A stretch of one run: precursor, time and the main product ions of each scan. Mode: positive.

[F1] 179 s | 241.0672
# Ion m/z,int
98.9752,1.00
158.9983,0.15
140.0031,0.15
116.9851,0.10
72.0864,0.06
162.0575,0.05
183.0239,0.04
184.0904,0.04
84.0815,0.04
125.0710,0.03
198.9800,0.03
181.0441,0.03
152.0412,0.03
180.9765,0.03
163.0542,0.03
167.0483,0.03
173.0738,0.03
109.0756,0.03

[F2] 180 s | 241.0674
# Ion m/z,int
98.9756,1.00
158.9960,0.23
116.9854,0.11
140.0005,0.09
103.0552,0.06
145.0512,0.06
93.0768,0.06
100.9711,0.05
142.0560,0.05
84.0786,0.04
221.0664,0.04
223.0865,0.04
97.9911,0.04
185.0720,0.04
149.0720,0.04
163.0578,0.04
157.0628,0.04
213.0946,0.04
154.0569,0.04
223.9855,0.04
122.0334,0.04
158.0133,0.04
165.9756,0.04
241.0658,0.04
162.0563,0.04
99.9787,0.03

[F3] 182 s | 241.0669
# Ion m/z,int
98.9756,1.00
140.0027,0.18
162.0553,0.14
100.9807,0.05
144.0457,0.04
91.0571,0.04
158.0171,0.04
116.9847,0.04
99.9794,0.04
145.0779,0.03
181.0485,0.03
215.0339,0.03

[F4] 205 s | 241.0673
# Ion m/z,int
98.9754,1.00
198.0656,0.22
172.0873,0.13
116.9851,0.08
99.9804,0.06
145.0748,0.05
156.1401,0.04
216.0773,0.04
183.1473,0.04

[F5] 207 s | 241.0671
# Ion m/z,int
98.9757,1.00
172.0854,0.20
198.0651,0.14
158.9949,0.06
116.9847,0.06
140.0035,0.05
156.8943,0.03
170.0721,0.03

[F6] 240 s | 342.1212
# Ion m/z,int
211.0850,1.00
342.1204,0.69
210.0775,0.62
182.0839,0.21
212.0903,0.11
146.0264,0.10
298.0740,0.10
172.0424,0.09
120.0442,0.08
100.0251,0.08
254.1059,0.08
116.0699,0.07
327.0977,0.06
136.0414,0.06
95.0740,0.06
103.0589,0.06
233.1891,0.06
206.0247,0.05
259.9704,0.05
197.1094,0.04
183.0846,0.04
223.0888,0.04
223.1169,0.04
326.1333,0.04
175.0219,0.04
284.0580,0.04
161.0896,0.04
191.1543,0.04

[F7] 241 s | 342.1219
# Ion m/z,int
211.0839,1.00
210.0773,0.82
342.1200,0.66
212.0906,0.28
182.0825,0.15
298.0716,0.14
146.0263,0.10
109.0719,0.07
113.0752,0.07
197.0728,0.07
178.0302,0.07
206.0255,0.07
243.0807,0.07
130.1025,0.07
265.0957,0.07
130.0675,0.07
172.0431,0.07
227.0828,0.06
161.0697,0.06
254.0456,0.06
93.0464,0.06
173.0429,0.06
94.0696,0.05
128.0544,0.05
260.0768,0.05
238.0712,0.05
227.0521,0.05
165.0480,0.04

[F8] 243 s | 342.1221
# Ion m/z,int
211.0864,1.00
210.0785,0.62
342.1203,0.56
298.0698,0.20
146.0259,0.14
206.0266,0.14
212.0894,0.14
182.0831,0.11
172.0410,0.10
196.0412,0.09
299.0711,0.07
159.0540,0.06
98.9800,0.06
153.1086,0.05
197.0675,0.05
203.0802,0.05
277.0962,0.05
148.0263,0.05
134.9493,0.05
328.0974,0.05
128.0529,0.04
85.0326,0.04
327.0954,0.04
288.0894,0.04
325.1175,0.04
72.0811,0.04
138.1337,0.04
152.0683,0.04

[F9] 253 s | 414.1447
# Ion m/z,int
383.1259,1.00
368.1026,0.34
350.0937,0.33
384.1295,0.28
369.1043,0.16
223.0859,0.14
366.1236,0.10
351.0993,0.10
249.0654,0.06
211.0847,0.05
382.1217,0.05
340.1089,0.05
210.0765,0.05
365.1181,0.04
146.0247,0.04
125.1117,0.04
355.1360,0.04
159.0719,0.03
393.2325,0.03
210.1629,0.03

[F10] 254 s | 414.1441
# Ion m/z,int
383.1270,1.00
368.1037,0.37
350.0920,0.30
223.0834,0.16
384.1313,0.14
365.1222,0.13
210.0781,0.12
369.1028,0.09
351.0920,0.08
314.1049,0.07
355.1301,0.07
168.0651,0.06
366.1230,0.05
206.1327,0.05
333.0357,0.05
339.1312,0.05
387.2258,0.05
255.0894,0.05
176.0878,0.04
169.0832,0.04
383.0704,0.04
385.1313,0.04
285.0963,0.04
159.0618,0.04
289.0787,0.04
85.0311,0.04
218.0711,0.04
283.1460,0.04

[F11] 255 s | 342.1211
# Ion m/z,int
211.0852,1.00
210.0775,0.60
342.1212,0.38
212.0894,0.13
182.0845,0.11
327.0979,0.08
197.0722,0.07
120.0456,0.07
252.0921,0.06
328.1092,0.05
172.0412,0.05
215.1427,0.05
178.0339,0.04
206.0262,0.04
254.1061,0.04
88.0168,0.04
282.0765,0.04
173.9778,0.03
132.0483,0.03
180.9806,0.03
183.0960,0.03
126.0343,0.03

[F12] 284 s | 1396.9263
# Ion m/z,int
466.3155,1.00
430.2944,0.46
448.3047,0.37
412.2839,0.30
467.3191,0.27
931.6232,0.27
932.6265,0.17
431.2985,0.12
413.2880,0.09
449.3089,0.09
468.3219,0.05
933.6312,0.05

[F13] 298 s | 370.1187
# Ion m/z,int
209.0702,1.00
197.0707,1.00
174.0547,0.83
352.1048,0.29
370.1175,0.27
181.0771,0.16
198.0731,0.14
210.0821,0.13
162.0534,0.11
353.1101,0.11
164.0706,0.10
175.0574,0.10
179.0626,0.10
163.0558,0.09
269.0004,0.07
354.1232,0.07
197.0955,0.06
252.0712,0.06
163.1505,0.06
211.0863,0.06
234.0175,0.06
287.2560,0.06
152.8966,0.06
130.0870,0.05
134.0695,0.05
280.9832,0.05
199.1331,0.05
211.1251,0.05

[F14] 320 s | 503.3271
# Ion m/z,int
244.1686,1.00
260.1631,0.89
245.1727,0.20
261.1671,0.16
242.1535,0.06
243.1555,0.03

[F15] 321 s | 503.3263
# Ion m/z,int
244.1686,1.00
260.1633,0.80
245.1719,0.21
261.1673,0.14
242.1534,0.07

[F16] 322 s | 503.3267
# Ion m/z,int
244.1684,1.00
260.1635,0.79
261.1669,0.17
245.1719,0.16
242.1528,0.07

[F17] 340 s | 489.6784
# Ion m/z,int
333.1111,1.00
342.1166,0.79
319.0963,0.37
328.1023,0.35
268.0962,0.30
305.0807,0.15
314.0862,0.14
489.6779,0.14
334.1169,0.13
343.1211,0.09
298.0753,0.07
370.0948,0.06
280.0617,0.05
412.1079,0.04
269.1008,0.04
316.0856,0.03
324.0530,0.03
320.0993,0.03

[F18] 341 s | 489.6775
# Ion m/z,int
333.1112,1.00
342.1175,0.67
328.1007,0.36
319.0967,0.32
268.0945,0.30
314.0847,0.24
305.0798,0.18
334.1172,0.12
489.6782,0.12
280.0669,0.09
343.1212,0.08
298.0747,0.08
370.0974,0.07
412.1026,0.06
269.1005,0.05
316.0854,0.04
299.0769,0.04
324.0548,0.03
306.0823,0.03
388.1100,0.03

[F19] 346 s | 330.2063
# Ion m/z,int
268.2628,1.00
269.2652,0.32
312.1952,0.15
330.2069,0.14
184.0742,0.13
159.0684,0.06
185.0815,0.06
211.2053,0.05
313.1983,0.05
204.0628,0.05
284.2022,0.04
188.0706,0.04
186.0568,0.04

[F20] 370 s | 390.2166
# Ion m/z,int
390.2167,1.00
271.1440,0.23
269.1289,0.18
388.2757,0.13
241.1320,0.10
243.1480,0.10
120.0815,0.08
283.1402,0.08
257.1410,0.07
190.1224,0.07
270.1295,0.05
244.1332,0.05
240.1403,0.04
254.1179,0.04
297.1619,0.04
198.0791,0.04
215.0934,0.04
241.1012,0.03
258.1473,0.03
149.0643,0.03
199.0858,0.03
269.9698,0.03
388.2085,0.02
272.1487,0.02
174.1151,0.02
242.1279,0.02
255.1476,0.02
210.0741,0.02

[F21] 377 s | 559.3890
# Ion m/z,int
288.1948,1.00
272.1997,0.97
270.1842,0.48
289.1981,0.20
273.2031,0.19
271.1871,0.11

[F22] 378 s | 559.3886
# Ion m/z,int
288.1952,1.00
272.1998,0.85
270.1843,0.47
289.1982,0.19
273.2035,0.17
271.1884,0.11

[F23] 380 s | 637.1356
# Ion m/z,int
536.0880,1.00
260.1630,0.59
537.0914,0.41
276.9301,0.39
175.0619,0.21
289.0092,0.19
333.9894,0.19
637.1347,0.16
294.9424,0.15
261.1685,0.12
459.1021,0.12
538.0882,0.11
492.1144,0.09
277.9344,0.07
534.0953,0.06
176.0656,0.06
188.0680,0.06
270.1828,0.05
460.1078,0.04
274.9926,0.04
278.9309,0.04
334.9929,0.03
494.1185,0.03
272.2032,0.03

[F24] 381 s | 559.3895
# Ion m/z,int
272.2010,1.00
288.1942,0.76
270.1845,0.62
292.1664,0.49
289.2008,0.26
294.1829,0.18
273.2043,0.15
271.1884,0.14
293.1701,0.10
286.1780,0.04
274.2092,0.04
298.2054,0.03

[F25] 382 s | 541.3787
# Ion m/z,int
270.1841,1.00
272.1999,0.64
271.1880,0.22
273.2037,0.11

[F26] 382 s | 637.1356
# Ion m/z,int
536.0885,1.00
260.1636,0.69
276.9306,0.38
537.0913,0.35
289.0080,0.21
637.1382,0.21
175.0617,0.16
333.9885,0.15
157.1210,0.13
239.0921,0.11
538.0872,0.10
459.1057,0.10
261.1676,0.10
171.1363,0.08
293.1225,0.07
147.0645,0.07
534.0913,0.07
139.1115,0.07
294.9440,0.06
277.9342,0.06
153.1291,0.06
559.1564,0.05
460.1049,0.05
492.1165,0.04
290.0115,0.04
334.9924,0.04
270.1852,0.04
257.1015,0.04

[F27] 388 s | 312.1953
# Ion m/z,int
184.0743,1.00
185.0814,0.39
159.0668,0.28
312.1939,0.26
196.0753,0.14
144.0440,0.12
172.0747,0.12
198.0896,0.10
186.0898,0.09
210.0884,0.08
183.0682,0.08
160.0719,0.07
129.0680,0.07
162.0548,0.07
175.0632,0.07
174.0522,0.06
199.0945,0.06
224.1082,0.06
158.0615,0.06
212.1049,0.05
200.1074,0.04
186.0530,0.04
156.0794,0.04
170.0609,0.04
130.0638,0.04
266.1562,0.04
284.2000,0.04
201.0760,0.03

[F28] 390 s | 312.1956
# Ion m/z,int
184.0743,1.00
185.0813,0.47
312.1959,0.31
159.0663,0.25
198.0913,0.22
158.0603,0.15
172.0754,0.14
268.0987,0.14
183.0658,0.14
212.1059,0.13
144.0424,0.13
132.0465,0.12
162.0551,0.11
196.0732,0.11
210.0874,0.11
238.1221,0.10
209.0835,0.08
129.0685,0.08
160.0715,0.08
202.0879,0.08
200.1021,0.07
171.1172,0.07
199.0977,0.06
176.0703,0.06
173.0769,0.06
188.0710,0.06
294.1916,0.06
86.1072,0.05

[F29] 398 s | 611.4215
# Ion m/z,int
298.2156,1.00
314.2102,0.99
315.2146,0.21
313.2339,0.19
299.2191,0.19
296.2029,0.04
316.2159,0.03

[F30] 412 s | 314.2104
# Ion m/z,int
314.2103,1.00
175.0623,0.30
188.0699,0.12
146.0582,0.11
174.0535,0.11
159.0663,0.10
184.0746,0.09
198.0912,0.08
132.0441,0.06
176.0657,0.05
185.0824,0.05
189.0764,0.04
172.0750,0.04
158.0605,0.04
202.0857,0.04
296.1991,0.03
186.0536,0.03
212.1083,0.03
199.0955,0.02
268.0961,0.02
144.0436,0.02
162.0533,0.02
173.0804,0.02
203.0901,0.01
130.0664,0.01
160.0760,0.01
147.0679,0.01
226.1221,0.01

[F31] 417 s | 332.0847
# Ion m/z,int
196.0859,1.00
213.0458,0.39
332.0860,0.34
175.0637,0.24
158.0609,0.15
169.0749,0.15
214.0503,0.13
330.2093,0.13
135.1219,0.12
120.0433,0.11
199.0617,0.11
197.0876,0.10
125.0923,0.10
137.0024,0.08
218.0758,0.08
172.0729,0.08
97.1046,0.08
107.0899,0.08
177.0670,0.08
273.1882,0.07
69.0712,0.07
320.1820,0.07
195.9733,0.07
330.3979,0.07
146.0580,0.07
198.0901,0.07
214.0909,0.07
216.0928,0.07

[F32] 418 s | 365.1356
# Ion m/z,int
365.1351,1.00
104.9998,0.96
73.0298,0.32
177.0227,0.21
288.1971,0.20
106.0085,0.14
106.9983,0.12
195.0312,0.10
74.0225,0.09
214.9929,0.08
363.2977,0.08
124.9911,0.08
71.0874,0.07
102.0168,0.07
204.0703,0.06
257.1054,0.06
243.0964,0.06
161.1239,0.06
252.1237,0.06
105.0341,0.06
144.0236,0.06
178.0215,0.06
293.1349,0.06
109.0112,0.06
235.2406,0.06
123.0797,0.06
218.1109,0.06
241.2182,0.05

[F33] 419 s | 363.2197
# Ion m/z,int
105.0005,1.00
177.0216,0.13
73.0297,0.09
85.1013,0.08
77.0074,0.07
195.0314,0.06
106.9969,0.05
288.1948,0.04
123.0106,0.03

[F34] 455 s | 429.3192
# Ion m/z,int
429.3199,1.00
311.2946,0.11
312.2996,0.04
142.1613,0.04
157.0868,0.03
155.0943,0.03
207.0959,0.03
266.9908,0.03
121.9429,0.02
243.1337,0.02
165.0889,0.02
190.0355,0.02
315.2742,0.02
328.2188,0.02
211.2306,0.02
314.1962,0.02
245.1582,0.02
111.0440,0.02
161.0920,0.02
164.1070,0.02
397.1948,0.02
261.1068,0.02
352.0319,0.02
101.0726,0.02
106.0630,0.02
172.0771,0.02
261.1325,0.02
327.0845,0.02

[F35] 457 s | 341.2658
# Ion m/z,int
341.2672,1.00
210.0800,0.05
212.1408,0.05
210.1302,0.03
155.1514,0.03
223.9743,0.03
137.0980,0.03
242.0746,0.02
80.9528,0.02
212.9709,0.02
159.0702,0.02
190.1572,0.02
175.0598,0.02
198.0486,0.02
195.1041,0.02
214.0498,0.02
265.0009,0.02
162.0546,0.02
169.0694,0.02
268.2090,0.02
250.0910,0.02
123.0128,0.02
135.0796,0.02
259.2408,0.02
137.1257,0.02
322.2198,0.02

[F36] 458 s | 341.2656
# Ion m/z,int
341.2656,1.00
240.2311,0.05
223.9796,0.04
69.0725,0.04
141.1101,0.03
210.0833,0.03
97.0632,0.03
284.2731,0.03
174.9890,0.03
175.9985,0.03
136.1117,0.03
228.1333,0.03
95.0865,0.02
123.0776,0.02
232.1815,0.02
210.1277,0.02
137.0905,0.02
249.1156,0.02
156.1490,0.02
190.0831,0.02
123.1177,0.02
282.3126,0.02

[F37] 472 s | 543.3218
# Ion m/z,int
525.3102,1.00
526.3145,0.35
313.0953,0.34
329.0897,0.28
411.2108,0.27
437.2225,0.27
543.3270,0.21
383.1796,0.20
507.3085,0.19
412.2122,0.18
260.1617,0.17
314.1041,0.16
286.1793,0.14
527.3155,0.13
438.2340,0.12
312.0867,0.12
465.2576,0.12
395.1772,0.12
396.1790,0.10
424.2125,0.10
509.3193,0.10
427.2009,0.10
179.1408,0.10
301.0940,0.10
340.1245,0.09
409.1933,0.09
339.1092,0.09
425.2046,0.08

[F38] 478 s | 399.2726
# Ion m/z,int
399.2724,1.00
211.0873,0.08
370.1520,0.07
163.0981,0.06
111.1152,0.06
101.0598,0.05
193.1208,0.05
342.1131,0.05
340.2632,0.05
123.0756,0.04
187.0996,0.04
230.0797,0.04
268.2654,0.04
353.1995,0.04
139.0735,0.04
151.1494,0.04
161.1338,0.04
282.9471,0.04
287.9532,0.04
357.1519,0.04
263.2351,0.04
197.0771,0.04
283.2601,0.04
361.2693,0.04

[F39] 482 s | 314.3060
# Ion m/z,int
175.0622,1.00
188.0704,0.85
146.0589,0.58
296.2972,0.54
312.3654,0.43
176.0687,0.40
76.0769,0.37
186.0549,0.35
183.0628,0.26
158.0634,0.26
96.0913,0.23
174.0541,0.23
123.1159,0.23
202.0880,0.20
148.0398,0.19
196.9906,0.19
268.0976,0.19
147.0682,0.18
297.3018,0.18
127.1129,0.18
184.1739,0.18
175.0889,0.17
105.0730,0.16
137.0607,0.16
167.0546,0.16
253.2154,0.16
297.2654,0.16
161.0480,0.15

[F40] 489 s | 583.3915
# Ion m/z,int
583.3926,1.00
525.8909,0.09
326.2461,0.09
232.0604,0.09
260.1658,0.08
137.1307,0.08
209.0753,0.07
210.0784,0.07
282.1834,0.06
315.1931,0.06
313.1967,0.06
447.3054,0.05
267.0857,0.05
563.3632,0.05
129.0728,0.05
142.1272,0.05
337.2266,0.05
332.1542,0.04
543.9061,0.04
229.1328,0.04
389.2547,0.04
412.1540,0.04
157.0669,0.04
325.2101,0.04
132.9870,0.04
204.1000,0.04
239.0858,0.04
526.4532,0.04

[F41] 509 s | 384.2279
# Ion m/z,int
257.1147,1.00
120.0817,0.64
121.0888,0.49
242.0932,0.43
366.2190,0.30
122.0944,0.21
212.0932,0.18
240.0912,0.14
258.1228,0.13
367.2256,0.12
124.0405,0.08
177.0672,0.08
247.1415,0.07
213.0968,0.07
327.0785,0.06
184.1001,0.06
105.0730,0.05
366.0367,0.05
198.0857,0.05
259.1288,0.05
211.0851,0.04
245.1233,0.04
268.1100,0.04
101.0250,0.04
251.1026,0.04
135.1215,0.04
284.2281,0.04
215.0872,0.04

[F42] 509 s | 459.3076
# Ion m/z,int
459.3075,1.00
457.3508,0.57
143.0836,0.04
235.1090,0.03
168.0078,0.03
139.0696,0.03
99.0443,0.02
215.0805,0.02
263.1001,0.02
265.2520,0.02
276.1591,0.02
448.2687,0.02
197.1013,0.02
355.1996,0.02
389.1593,0.02
255.1224,0.02
298.2111,0.02
304.2992,0.02
335.2899,0.02
249.1754,0.02
299.1280,0.02
318.1713,0.02
401.3307,0.02
161.0721,0.02
213.0719,0.02
328.0161,0.02
443.2032,0.02
91.0530,0.02

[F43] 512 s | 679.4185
# Ion m/z,int
679.4179,1.00
184.0736,0.01
431.2677,0.01
286.1799,0.01
210.0777,0.01
677.4152,0.01
529.3184,0.01

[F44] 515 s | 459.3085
# Ion m/z,int
459.3090,1.00
263.1060,0.05
235.1113,0.05
172.0630,0.04
264.1032,0.04
139.1145,0.03
457.3553,0.03
232.0614,0.02
241.0983,0.02
260.1697,0.02
328.1101,0.02
289.2023,0.02
339.7381,0.02
332.3762,0.02
127.0758,0.02
315.2213,0.02
208.9876,0.02
319.1747,0.02
168.0085,0.02
225.0262,0.02
442.2860,0.02
130.0712,0.02
135.1197,0.02
225.1255,0.02
121.0998,0.02
168.1390,0.02
172.1414,0.02
210.0815,0.02

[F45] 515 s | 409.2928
# Ion m/z,int
409.2923,1.00
251.0483,0.13
184.0728,0.12
164.9332,0.11
81.0364,0.10
135.0044,0.09
407.2714,0.08
405.3430,0.07
86.0591,0.07
320.0779,0.07
265.1108,0.06
249.2275,0.06
143.0599,0.06
250.2026,0.06
212.1309,0.05
127.0758,0.05
366.2389,0.05
211.0841,0.05
366.2781,0.05
265.0545,0.05
369.1428,0.05
187.0007,0.05

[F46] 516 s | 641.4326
# Ion m/z,int
641.4335,1.00
175.1353,0.05
389.2492,0.04
255.1583,0.03
511.4237,0.03
287.1803,0.03
232.0597,0.02
233.1120,0.02
186.1212,0.02
117.0932,0.02
140.0652,0.02
99.0790,0.02
176.1382,0.02
288.1949,0.02
376.3188,0.02
137.1015,0.02
167.1054,0.02
260.1693,0.02
401.1733,0.02
612.9420,0.02
189.9943,0.02
257.1132,0.02
153.1245,0.01
466.2483,0.01
171.1056,0.01
351.9260,0.01
436.2510,0.01
258.1111,0.01

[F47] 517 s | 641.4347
# Ion m/z,int
641.4338,1.00
531.3306,0.03
210.0730,0.03
260.1644,0.03
271.1144,0.03
232.0629,0.02
532.3239,0.02
101.0980,0.02
639.4133,0.02
612.4667,0.02
612.9106,0.02
288.1967,0.02
175.1370,0.02
209.1424,0.02
376.3250,0.02
634.0631,0.02
634.9233,0.02
417.1686,0.02
520.3275,0.02
169.0856,0.02
176.1344,0.02
345.2185,0.02
355.1824,0.02
360.0856,0.02
415.3315,0.02
80.9472,0.01
181.0802,0.01
244.9513,0.01

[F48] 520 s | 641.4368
# Ion m/z,int
641.4344,1.00
505.3114,0.04
183.0238,0.04
389.2617,0.04
487.2933,0.04
123.0397,0.03
395.2805,0.03
232.0588,0.03
639.4016,0.03
283.2662,0.03
505.3496,0.03
215.0687,0.03
531.3383,0.02
157.1024,0.02
621.1537,0.02
490.3160,0.02
263.1589,0.02
200.0651,0.02
301.0942,0.02
519.2609,0.02
407.1990,0.02
447.3005,0.02
603.3481,0.02
227.1325,0.02
299.1878,0.02
207.0979,0.02
273.1583,0.02
299.0024,0.02

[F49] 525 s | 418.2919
# Ion m/z,int
418.2931,1.00
210.0806,0.29
289.0072,0.15
416.2771,0.09
321.1603,0.07
290.0058,0.06
306.1680,0.06
91.0601,0.06
274.2186,0.05
96.0882,0.05
156.1196,0.04
182.0905,0.04
299.9997,0.04
135.1179,0.04
146.9807,0.04
233.0672,0.04
183.1391,0.04
338.3030,0.04
359.1867,0.04
412.1002,0.04
127.0739,0.04
189.0882,0.04
197.1015,0.04
206.1182,0.04
202.0029,0.03
138.0671,0.03

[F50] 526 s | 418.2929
# Ion m/z,int
418.2916,1.00
306.1676,0.11
289.0104,0.11
307.1697,0.10
416.2687,0.07
121.0667,0.06
280.1607,0.06
210.0810,0.05
97.0630,0.05
166.0520,0.04
166.0848,0.04
219.1120,0.04
262.1280,0.04
247.1047,0.04
290.0093,0.04
335.2232,0.04
411.2088,0.04
115.0779,0.04
304.1558,0.04
284.0716,0.04
379.2749,0.04
149.0220,0.04
302.0210,0.04
132.0464,0.04
261.0047,0.04
362.2395,0.04
149.1335,0.03

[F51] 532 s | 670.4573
# Ion m/z,int
670.4550,1.00
315.2071,0.04
332.1858,0.03
286.1821,0.03
288.1964,0.03
563.3854,0.03
254.0424,0.02
388.2471,0.02
389.2529,0.02
283.2611,0.02
81.0322,0.02
331.2117,0.02
361.2144,0.02
506.3347,0.02
447.2920,0.02
434.2538,0.02
234.0951,0.02
168.0919,0.01
234.0562,0.01
295.1096,0.01
236.1711,0.01
619.3973,0.01
98.0691,0.01
147.1199,0.01
199.0956,0.01
265.1443,0.01
325.1173,0.01
422.2553,0.01

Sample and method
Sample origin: Pseudomonas aeruginosa
MS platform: impact
Preparation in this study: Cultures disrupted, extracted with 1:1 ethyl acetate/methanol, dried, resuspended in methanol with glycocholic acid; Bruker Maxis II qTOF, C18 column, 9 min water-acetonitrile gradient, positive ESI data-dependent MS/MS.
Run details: setting: static 24-well plate, 37 C; time: 72 h; medium: LB; strain: PAO1
Title: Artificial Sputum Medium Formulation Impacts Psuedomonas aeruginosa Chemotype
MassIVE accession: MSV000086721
